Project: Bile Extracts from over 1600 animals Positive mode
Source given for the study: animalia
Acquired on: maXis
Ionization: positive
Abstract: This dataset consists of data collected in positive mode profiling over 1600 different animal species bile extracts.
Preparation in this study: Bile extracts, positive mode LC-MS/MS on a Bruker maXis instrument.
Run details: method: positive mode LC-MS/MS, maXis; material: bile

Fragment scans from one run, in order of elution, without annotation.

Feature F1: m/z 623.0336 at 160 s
strong (>30%): 477.993 540.006 558.017 623.031
medium (5-30%): 289.944 290.925 331.953 351.958 393.973 413.977 415.970 455.988 457.986 475.993 541.008
weak (<5%): 125.987 287.946 291.937 352.940 373.969 395.962 478.989 539.901 559.020 602.026

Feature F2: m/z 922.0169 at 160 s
strong (>30%): 301.073 922.017
medium (5-30%): 302.070 303.057
weak (<5%): 226.025 279.090 789.922 789.998

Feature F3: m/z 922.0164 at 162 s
strong (>30%): 301.069 922.015
medium (5-30%): 302.077
weak (<5%): 226.023 301.002 303.054 622.030 677.990 790.019

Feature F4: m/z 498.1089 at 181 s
strong (>30%): 197.080
medium (5-30%): 196.057 198.087 222.076 229.110 234.066 271.105 277.032 391.170 415.176 480.188
weak (<5%): 148.993 165.011 279.021 293.040 327.128

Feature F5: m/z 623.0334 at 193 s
strong (>30%): 477.990 540.008 558.016 623.033
medium (5-30%): 287.948 289.942 291.938 331.953 351.961 353.954 393.971 413.978 415.971 455.990 457.982 475.992 478.986 541.011
weak (<5%): 125.991 204.972 269.937 329.956 333.949 395.963

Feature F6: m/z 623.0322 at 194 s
strong (>30%): 477.989 540.006 558.018 623.033
medium (5-30%): 125.990 289.942 290.929 291.937 311.948 329.958 331.956 351.958 353.955 373.964 393.969 413.977 415.975 455.987 457.985 475.993 478.988 541.013
weak (<5%): 204.973 287.949 333.953 395.967 416.961 559.019

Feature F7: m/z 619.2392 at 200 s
strong (>30%): 255.112 301.117 477.990 540.006 558.018
medium (5-30%): 241.096 256.113 283.109 289.941 290.932 291.943 302.121 331.953 333.952 351.960 393.969 413.976 415.971 455.985 457.984 475.992 541.013
weak (<5%): 125.990 204.972 227.117 287.948 353.963 478.983

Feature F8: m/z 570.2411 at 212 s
strong (>30%): 570.245
medium (5-30%): 148.005 199.051 261.987 274.006 278.087 281.124 370.087 382.091 516.209 534.157 552.088 552.188 552.233 553.217 555.245 568.213
weak (<5%): 149.081 182.088 220.171 260.127 300.134 329.148 471.150 514.182

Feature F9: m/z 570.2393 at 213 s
strong (>30%): 570.241
medium (5-30%): 552.233 553.244
weak (<5%): 106.077 125.981 129.084 136.062 140.060 148.006 163.111 166.097 215.141 236.087 241.120 329.170 381.129 411.238 429.250 498.200 514.112 516.174 516.220 517.238 518.194 518.269 534.239 535.229 536.189 552.132 554.212 554.281 555.233 556.218 568.110 568.177 568.237

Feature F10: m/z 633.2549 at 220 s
strong (>30%): 255.113 301.117
medium (5-30%): 241.092 256.118 283.108 301.071 302.124
weak (<5%): 227.121 284.097 454.102 574.242

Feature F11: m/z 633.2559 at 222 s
strong (>30%): 255.112 301.118
medium (5-30%): 241.094 256.112 257.125 283.108 301.064 302.122
weak (<5%): 227.113

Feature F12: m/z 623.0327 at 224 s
strong (>30%): 477.988 540.006 558.016 623.033
medium (5-30%): 289.938 290.925 329.963 331.953 351.960 353.957 373.962 393.970 413.975 415.972 455.987 457.984 475.989 541.009
weak (<5%): 204.974 269.937 287.946 291.937 311.948 395.959 478.984 559.022

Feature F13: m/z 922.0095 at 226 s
strong (>30%): 922.009
weak (<5%): 207.076 268.220 283.105 301.106 352.148 405.152 503.294 533.205 556.211 565.960 576.266 577.261 648.715 677.984 679.006 724.084 789.919 789.973 811.068 816.180 869.351

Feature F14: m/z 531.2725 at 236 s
strong (>30%): 126.021 135.079 148.001 331.203 349.214 406.259 531.275
medium (5-30%): 143.084 144.099 161.133 173.135 177.128 185.131 197.132 199.143 208.057 209.133 213.130 223.146 224.150 225.130 227.137 303.211 313.194 332.205 335.235 337.248 350.212 402.198 409.231 460.254 462.264 472.188 474.228 478.264 480.276

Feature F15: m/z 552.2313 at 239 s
strong (>30%): 552.225
medium (5-30%): 148.003 462.265 516.193 518.227 534.212 535.222 536.234 550.200
weak (<5%): 107.083 126.006 126.022 150.000 159.114 161.139 183.123 185.126 244.178 253.101 255.214 355.059 381.268 393.249 411.167 428.340 478.259 500.141 501.234 503.150 516.167 518.175 518.300 519.219 532.215 537.170 537.227

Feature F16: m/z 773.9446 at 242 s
strong (>30%): 462.265 480.276
medium (5-30%): 337.251 463.269 464.268 481.279 498.286 499.290 516.298

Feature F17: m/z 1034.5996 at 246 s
strong (>30%): 462.266 463.269 480.276 498.287
medium (5-30%): 337.251 464.268 481.280 499.290 516.297 1031.593 1032.595
weak (<5%): 482.277 517.301

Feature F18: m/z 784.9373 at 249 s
strong (>30%): 462.266 480.277 538.280
medium (5-30%): 337.249 413.265 463.268 464.268 481.283 498.287 499.291 502.260 516.301 520.270 521.275 539.284 540.284
weak (<5%): 338.250

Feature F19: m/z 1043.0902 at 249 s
strong (>30%): 462.265 480.277 498.287 516.298 538.280 539.281 1031.594 1032.597
medium (5-30%): 337.249 463.268 464.263 481.280 482.280 499.290 500.292 517.306 520.269 540.285 1033.603
weak (<5%): 516.213 518.286 1013.594 1034.590

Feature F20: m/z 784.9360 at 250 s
strong (>30%): 462.267 480.276 538.279 539.284
medium (5-30%): 337.253 413.265 463.269 464.268 481.278 498.290 499.289 502.260 516.296 520.272 521.272 540.282
weak (<5%): 319.242

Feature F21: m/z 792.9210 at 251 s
strong (>30%): 462.266 480.279
medium (5-30%): 337.251 463.269 464.267 481.278 498.284 500.215 518.223 538.285 539.278 554.239
weak (<5%): 516.292

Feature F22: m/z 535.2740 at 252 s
strong (>30%): 337.250 462.265
medium (5-30%): 126.019 148.001 208.062 227.138 319.243 338.254 395.256 410.289 413.268 463.267 464.260 480.275 484.250 500.216 501.208 502.260 518.224 520.272
weak (<5%): 213.164 481.283

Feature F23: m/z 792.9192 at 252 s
strong (>30%): 462.267 463.269 480.276
medium (5-30%): 337.252 338.255 464.261 481.279 498.285 500.211 516.305 538.279 554.254
weak (<5%): 275.097

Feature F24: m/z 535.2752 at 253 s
strong (>30%): 337.251 462.266
medium (5-30%): 126.021 148.002 227.141 319.243 338.254 395.253 413.264 463.272 464.264 480.278 484.250 500.210 501.215 502.259 518.229 520.272
weak (<5%): 208.059 213.167 410.295

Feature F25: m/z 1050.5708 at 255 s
strong (>30%): 462.265 480.277 498.288 516.298 538.281
medium (5-30%): 337.249 463.268 464.272 481.278 482.268 499.290 500.288 517.302 533.334 539.283 540.280 1031.597 1032.607 1033.550
weak (<5%): 498.183 518.291 520.281 554.253 1034.519

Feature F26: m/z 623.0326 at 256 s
strong (>30%): 477.989 540.005 558.017 623.033
medium (5-30%): 289.941 331.953 351.960 373.964 393.969 413.977 415.972 455.989 457.984 475.991 541.007
weak (<5%): 269.936 287.945 290.929 291.939 329.955 353.955 395.963 478.983

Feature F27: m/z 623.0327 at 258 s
strong (>30%): 477.988 540.006 558.018 623.032
medium (5-30%): 287.950 289.945 290.928 329.957 331.953 351.958 393.971 395.967 413.977 415.973 455.988 457.988 475.991 541.010
weak (<5%): 125.991 269.939 353.955 373.960 478.988 559.019

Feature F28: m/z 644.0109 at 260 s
strong (>30%): 415.319 554.240 555.255 572.250
medium (5-30%): 126.020 131.083 143.111 159.110 177.117 199.147 213.160 215.183 243.174 253.194 269.097 281.987 339.264 379.294 397.304 398.311 415.266 416.175 416.337 433.326 536.235 554.113 555.193 556.220 556.251 573.281 644.010
weak (<5%): 127.069 142.089 281.229 434.330 573.249

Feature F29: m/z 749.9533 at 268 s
strong (>30%): 464.281
medium (5-30%): 465.285 466.282 482.292
weak (<5%): 339.267

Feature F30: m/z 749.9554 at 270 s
strong (>30%): 464.281 465.285
medium (5-30%): 466.282 482.293

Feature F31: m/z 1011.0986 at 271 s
strong (>30%): 464.282 482.293 522.285
medium (5-30%): 462.267 465.283 466.280 480.278 483.295 498.287 500.301 501.302 504.275 523.289 524.286 999.606 1000.606
weak (<5%): 516.304

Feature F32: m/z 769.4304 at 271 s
strong (>30%): 464.281
medium (5-30%): 339.267 465.282 466.279 482.286 486.259 502.227 522.283
weak (<5%): 504.274 523.289

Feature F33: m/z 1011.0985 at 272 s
strong (>30%): 464.281 465.283 482.294 522.284
medium (5-30%): 462.267 466.282 480.278 483.297 498.285 500.301 501.302 504.278 523.288 524.288 999.601 1000.603
weak (<5%): 484.295

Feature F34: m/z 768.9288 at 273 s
strong (>30%): 464.281
medium (5-30%): 339.266 465.286 466.280 482.288 502.226 522.289
weak (<5%): 504.272

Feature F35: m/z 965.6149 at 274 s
strong (>30%): 412.283 413.285 430.294
medium (5-30%): 337.252 338.254 431.299 448.304 464.280 465.287 466.315 467.319
weak (<5%): 319.236 414.291 449.310

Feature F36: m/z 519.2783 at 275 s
strong (>30%): 148.002 464.281 486.263 502.228
medium (5-30%): 126.020 135.115 175.145 189.163 201.161 208.059 215.181 262.111 288.126 302.134 321.260 337.250 339.268 340.272 361.252 462.269 463.273 465.283 466.282 487.271 503.230 504.271
weak (<5%): 161.132 163.149 177.127 316.161 319.245 338.254 382.209

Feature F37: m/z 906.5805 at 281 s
strong (>30%): 464.283 465.284
medium (5-30%): 339.274 466.281 482.293

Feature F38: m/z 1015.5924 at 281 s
strong (>30%): 464.282
medium (5-30%): 462.267 463.273 465.287 466.284 480.277 482.290 486.262 498.289 504.278 522.287 523.285
weak (<5%): 337.250 481.272 483.298 500.290

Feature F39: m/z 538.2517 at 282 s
strong (>30%): 538.251
medium (5-30%): 502.234 503.228 520.240 521.228 521.254
weak (<5%): 145.096 147.972 148.002 149.008 149.107 175.142 208.067 217.151 229.159 277.198 331.169 335.234 339.270 353.247 359.206 395.250 396.261 413.255 414.252 478.206 478.250 478.291 484.256 502.178 504.233 518.190 519.202 520.136 522.193 522.236

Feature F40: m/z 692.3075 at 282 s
strong (>30%): 208.060 211.072 238.071
medium (5-30%): 130.049 142.049 162.063 165.072 192.050 192.064 194.079 209.062 213.081 220.056 222.186 223.169 226.075 237.046 237.169 239.072 239.142 255.064 256.083 274.098 280.172 281.156 308.119 308.166 338.153 346.185 352.118 383.201 399.326 401.206 608.185 608.263 609.271
